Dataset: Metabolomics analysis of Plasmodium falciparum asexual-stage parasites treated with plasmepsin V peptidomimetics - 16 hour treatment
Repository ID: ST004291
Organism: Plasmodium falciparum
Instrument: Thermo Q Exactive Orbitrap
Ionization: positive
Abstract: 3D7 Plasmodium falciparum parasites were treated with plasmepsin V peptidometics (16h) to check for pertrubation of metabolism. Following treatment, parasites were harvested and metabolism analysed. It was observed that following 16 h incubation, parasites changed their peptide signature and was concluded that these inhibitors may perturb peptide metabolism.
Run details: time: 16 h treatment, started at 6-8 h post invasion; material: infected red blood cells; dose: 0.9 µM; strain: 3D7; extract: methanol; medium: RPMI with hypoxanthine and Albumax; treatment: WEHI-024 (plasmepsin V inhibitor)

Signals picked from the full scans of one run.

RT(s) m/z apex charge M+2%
479 632.847 3.1e5 - -
479 884.792 2.5e5 - -
479 400.243 1.1e5 - -
479 398.884 5.8e4 - -
479 675.337 5.2e4 - -
479 132.965 4.7e4 - -
479 482.184 3.8e4 - -
479 928.755 3.6e4 - -
479 132.065 3.5e4 - -
479 633.348 3.4e4 - -
480 676.809 8.2e4 - -
480 969.274 4.6e4 - -
480 499.827 3.9e4 - -
481 832.311 5.1e4 - -
481 780.799 4.8e4 - -
481 275.913 3.8e4 - -
481 280.162 3.6e4 - -
482 128.070 6.4e4 - -
482 379.148 4.5e4 - -
482 236.922 3.6e4 - -
483 194.067 1.3e5 - -
483 579.864 1.2e5 - -
483 1116.732 4.9e4 - -
483 128.943 4.4e4 - -
483 1000.275 3.7e4 - -
483 146.081 3.6e4 - -
484 552.810 1.5e5 - -
484 208.939 8.0e4 - -
484 1242.702 6.1e4 - -
484 748.329 5.2e4 - -
484 959.755 4.5e4 - -
484 340.179 4.5e4 - -
484 927.283 5.0e4 - -
484 843.801 3.8e4 - -
484 435.330 3.7e4 - -
485 402.882 3.1e5 - -
485 486.868 2.0e5 - -
485 762.595 5.4e4 - -
485 173.165 4.5e4 - -
485 227.130 4.2e4 - -
485 874.302 4.1e4 - -
485 1011.265 3.9e4 - -
485 581.836 3.6e4 - -
486 103.050 7.7e4 - -
486 1041.764 5.3e4 - -
486 102.055 4.1e4 - -
486 801.311 4.0e4 - -
486 665.818 3.5e4 - -
487 822.793 1.2e5 - -
487 811.801 9.3e4 - -
487 244.081 7.7e4 - -
487 151.032 5.6e4 - -
487 145.097 4.7e4 - -
487 549.869 3.9e4 - -
488 663.847 1.7e5 - -
488 486.835 1.1e5 - -
488 361.139 9.1e4 - -
488 760.790 4.0e4 - -
488 173.129 3.9e4 - -
488 1200.715 3.9e4 - -
489 926.785 1.5e5 - -
489 299.712 3.4e4 - -
490 146.980 1.5e5 - -
490 1052.758 1.5e5 - -
490 227.151 6.0e4 - -
491 212.936 2.5e5 - -
491 363.148 4.9e4 - -
491 387.248 3.6e4 - -
492 800.810 3.0e5 - -
492 162.040 5.8e4 - -
492 247.109 5.6e4 - -
492 230.139 4.0e4 - -
492 841.712 3.4e4 - -
493 247.186 6.5e4 - -
493 340.327 6.4e4 - -
493 506.873 5.9e4 - -
493 1063.745 5.6e4 - -
493 393.312 5.5e4 - -
493 128.935 4.6e4 - -
493 297.921 4.5e4 - -
493 517.865 4.2e4 - -
493 453.448 4.0e4 - -
493 633.849 3.8e4 - -
494 968.775 2.1e5 - -
494 114.055 1.8e5 - -
494 269.126 1.1e5 - -
494 264.142 7.3e4 - -
494 1074.735 6.3e4 - -
494 1147.724 5.3e4 - -
494 696.818 5.2e4 - -
494 143.073 4.8e4 - -
495 570.847 1.7e5 - -
495 738.810 1.2e5 - -
495 128.970 6.0e4 - -
495 761.584 6.0e4 - -
495 177.091 5.8e4 - -
495 691.918 4.1e4 - -
496 464.882 3.0e5 - -
496 358.918 2.9e5 - -
496 413.859 1.4e5 - -
496 590.855 1.2e5 - -
496 251.164 7.5e4 - -
496 1189.722 5.7e4 - -
497 118.065 1.2e5 - -
497 146.060 9.8e4 - -
497 895.783 9.0e4 - -
497 1220.718 8.5e4 - -
497 185.042 5.7e4 - -
497 759.319 4.1e4 - -
497 296.051 3.8e4 - -
498 179.107 1.4e5 - -
498 144.081 1.3e5 - -
498 601.846 1.1e5 - -
498 862.810 1.0e5 - -
498 957.784 1.0e5 - -
498 999.774 8.9e4 - -
498 530.829 6.4e4 - -
498 170.060 6.1e4 - -
498 314.280 5.8e4 - -
498 130.065 5.4e4 - -
498 186.076 4.6e4 - -
498 232.034 4.4e4 - -
498 128.963 3.5e4 - -
499 453.410 7.5e4 - -
499 227.199 7.0e4 - -
499 173.080 6.4e4 - -
500 610.864 2.3e5 - -
500 685.828 1.2e5 - -
500 222.112 6.4e4 - -
500 1032.749 6.3e4 - -
500 1231.708 4.6e4 - -
500 843.803 4.5e4 - -
500 885.793 4.4e4 - -
500 131.118 4.0e4 - -
501 747.829 1.4e5 - -
501 365.127 9.5e4 - -
501 393.863 7.9e4 - -
501 177.055 5.0e4 - -
501 717.829 4.9e4 - -
501 183.077 4.8e4 - -
501 782.774 4.2e4 - -
501 499.828 4.2e4 - -
501 928.759 4.2e4 - -
501 239.127 3.6e4 - -
502 180.065 1.7e5 - -
502 171.149 1.2e5 - -
502 466.842 6.5e4 - -
502 329.005 5.0e4 - -
502 717.329 3.4e4 - -
503 276.180 8.7e4 - -
503 1158.718 5.8e4 - -
503 126.077 4.7e4 - -
503 833.782 4.6e4 - -
503 791.794 4.6e4 - -
503 435.332 4.1e4 - -
503 1273.700 5.4e4 - -
503 195.065 5.0e4 - -
503 526.372 3.5e4 - -
504 464.836 6.9e4 - -
504 305.124 6.0e4 - -
504 959.752 4.0e4 - -
504 605.304 3.4e4 - -
504 280.162 3.4e4 - -
505 134.027 6.5e4 - -
505 332.257 4.5e4 - -
505 698.544 4.1e4 - -
505 528.855 4.0e4 - -
506 163.075 3.4e4 - -
507 1083.754 5.4e4 - -
507 927.782 4.5e4 - -
508 559.856 6.1e4 - -
508 581.837 5.2e4 - -
508 177.091 4.7e4 - -
508 169.949 3.8e4 - -
509 864.783 6.4e4 - -
509 948.768 5.1e4 - -
509 760.792 4.8e4 - -
509 435.854 4.7e4 - -
509 95.060 4.2e4 - -
509 412.796 4.2e4 - -
509 150.026 3.8e4 - -
509 156.102 3.4e4 - -
510 302.117 9.1e4 - -
510 1032.748 5.5e4 - -
511 242.100 2.8e5 1 -
511 873.801 1.1e5 - -
511 392.287 5.9e4 - -
511 235.921 5.8e4 - -
511 250.188 5.7e4 - -
511 199.169 5.4e4 - -
511 193.143 4.6e4 - -
511 780.801 4.0e4 - -
512 268.104 2.1e5 - -
512 158.154 5.9e4 - -
512 340.314 5.6e4 - -
512 675.337 4.0e4 - -
513 106.971 7.5e4 - -
513 801.813 4.9e4 - -
514 227.138 4.4e4 - -
514 759.320 3.9e4 - -
514 249.205 3.5e4 - -
514 277.730 3.4e4 - -
515 674.837 1.7e5 - -
515 592.829 6.3e4 - -
515 160.133 6.0e4 - -
515 475.873 5.4e4 - -
515 790.320 4.2e4 - -
515 272.233 4.1e4 - -
515 204.123 3.8e4 - -
515 348.773 3.7e4 - -
515 916.295 3.6e4 - -
516 769.810 1.2e5 - -
516 643.838 1.1e5 - -
516 698.790 5.5e4 - -
516 227.152 5.2e4 - -
516 833.781 3.5e4 - -
518 696.819 4.5e4 - -
518 128.964 4.4e4 - -
518 854.293 3.9e4 - -
519 612.836 6.9e4 - -
519 614.809 5.2e4 - -
519 843.300 4.8e4 - -
519 130.958 4.8e4 - -
519 340.192 4.5e4 - -
520 906.774 8.3e4 - -
520 1200.713 4.8e4 - -
520 760.792 4.5e4 - -
520 453.239 3.9e4 - -
520 623.828 3.7e4 - -
520 928.756 3.7e4 - -
521 341.885 3.9e4 - -
521 706.338 3.5e4 - -
522 215.139 7.4e4 - -
522 302.149 7.4e4 - -
522 833.785 6.0e4 - -
522 874.303 4.0e4 - -
522 163.133 3.9e4 - -
522 1011.267 3.8e4 2 -
523 128.943 4.5e4 - -
523 539.848 4.1e4 - -
523 665.818 3.9e4 - -
523 236.922 4.2e4 - -
523 212.074 3.9e4 - -
523 812.302 3.5e4 - -
523 269.194 3.3e4 - -
524 212.033 8.1e4 - -
524 592.799 6.9e4 - -
524 717.330 4.2e4 - -
524 499.828 3.9e4 - -
525 188.032 4.3e4 - -
525 212.057 3.9e4 - -
526 151.061 1.2e5 - -
526 300.204 9.5e4 - -
526 343.160 5.4e4 - -
526 317.172 5.4e4 - -
526 527.886 3.8e4 - -
526 150.112 3.3e4 - -
527 251.164 6.2e4 - -
527 392.286 5.7e4 - -
527 832.312 5.2e4 - -
527 1116.733 4.5e4 - -
527 669.936 4.2e4 - -
527 266.150 4.1e4 - -
527 340.718 4.1e4 - -
527 159.117 3.9e4 - -
527 1095.745 3.7e4 - -
527 207.124 3.6e4 - -
528 227.152 5.3e4 - -
528 969.273 4.1e4 - -
528 1262.713 3.9e4 - -
528 786.595 3.7e4 - -
529 1158.721 5.7e4 - -
529 103.955 3.5e4 - -
530 528.855 3.8e4 - -
531 1114.755 5.9e4 - -
531 958.283 3.5e4 - -
532 173.128 3.4e4 - -
532 1273.699 3.4e4 - -
533 853.792 9.9e4 - -
533 362.142 5.7e4 - -
533 843.726 4.0e4 - -
534 383.120 7.5e4 - -
534 163.075 4.8e4 - -
534 387.248 4.2e4 - -
534 231.123 3.9e4 - -
536 592.833 5.0e4 - -
537 361.139 2.2e5 - -
537 256.059 9.0e4 - -
537 340.177 7.0e4 - -
537 132.065 6.3e4 - -
537 296.051 4.5e4 - -
537 212.055 4.3e4 - -
537 185.042 4.1e4 - -
538 300.204 1.2e5 - -
538 112.087 9.6e4 - -
538 251.164 7.6e4 - -
538 130.966 6.9e4 - -
538 413.790 6.2e4 - -
538 250.188 5.2e4 - -
538 128.935 4.4e4 - -
538 224.100 3.9e4 - -
539 414.234 5.1e4 - -
539 259.165 3.7e4 - -
540 1147.731 6.2e4 - -
540 128.970 5.9e4 - -
540 227.214 5.9e4 - -
540 227.130 4.6e4 - -
540 250.161 3.9e4 - -
541 346.090 1.1e5 1 -
541 218.110 6.5e4 - -
541 340.203 6.0e4 - -
541 1011.265 3.9e4 - -
542 274.122 9.2e4 - -
542 948.767 6.1e4 - -
542 682.518 4.9e4 - -
542 1273.704 4.2e4 - -
543 758.820 1.9e5 - -
543 623.827 5.3e4 - -
543 1125.746 4.5e4 - -
543 843.300 4.5e4 - -
543 159.149 4.2e4 - -
543 227.152 4.1e4 - -
544 252.133 6.9e4 - -
544 969.276 4.3e4 - -
544 1189.719 6.8e4 - -
544 1242.702 4.1e4 - -
544 1012.739 3.3e4 - -
545 1178.730 6.0e4 - -
545 707.809 4.0e4 - -
546 842.800 1.8e5 - -
546 1136.740 1.1e5 - -
546 727.819 1.1e5 - -
546 215.048 7.8e4 - -
546 885.794 4.4e4 - -
546 1095.248 4.0e4 - -
546 633.850 3.9e4 - -
546 231.124 3.4e4 - -
547 780.800 5.0e4 - -
547 374.236 4.3e4 - -
547 928.755 4.1e4 - -
547 341.884 4.1e4 - -
547 235.136 3.6e4 - -
548 831.810 1.3e5 1 -
548 340.190 8.2e4 - -
548 759.822 3.7e4 - -
549 462.349 1.1e5 - -
549 227.199 5.3e4 - -
549 190.107 5.2e4 - -
549 348.773 5.2e4 - -
549 927.785 4.2e4 - -
550 1041.765 7.7e4 - -
550 284.222 5.7e4 - -
550 128.971 4.4e4 - -
551 173.080 6.5e4 - -
551 1074.735 6.5e4 - -
551 592.832 6.0e4 - -
551 1053.259 4.1e4 - -
551 213.123 3.8e4 - -
552 590.855 1.2e5 - -
552 131.162 1.1e5 - -
552 393.864 6.1e4 - -
552 1158.722 6.1e4 - -
552 199.169 5.1e4 - -
552 231.185 4.2e4 - -
552 255.145 3.5e4 - -
552 657.169 3.3e4 - -
553 222.112 6.9e4 - -
553 1105.736 5.8e4 - -
553 298.151 4.6e4 - -
553 527.885 4.5e4 - -
553 1242.701 4.4e4 - -
554 705.837 1.4e5 - -
554 392.287 6.7e4 - -
554 130.966 6.4e4 - -
554 352.754 6.0e4 - -
554 969.776 4.4e4 - -
554 526.372 4.1e4 - -
555 221.059 1.6e5 - -
555 340.225 8.3e4 - -
555 166.975 6.8e4 - -
555 885.294 6.4e4 - -
555 927.284 4.9e4 - -
555 517.866 4.4e4 - -
555 790.320 4.4e4 - -
555 177.054 4.3e4 - -
555 801.310 4.2e4 2 -
555 475.873 4.0e4 - -
556 789.819 1.3e5 - -
556 1021.756 9.8e4 - -
556 682.518 4.5e4 - -
556 145.097 4.4e4 - -
556 748.329 4.3e4 - -
556 215.128 4.2e4 - -
557 559.856 8.6e4 - -
557 151.096 7.0e4 - -
557 1063.748 6.8e4 - -
557 243.041 5.9e4 - -
557 864.783 5.3e4 - -
557 1083.754 5.1e4 - -
557 195.065 4.9e4 - -
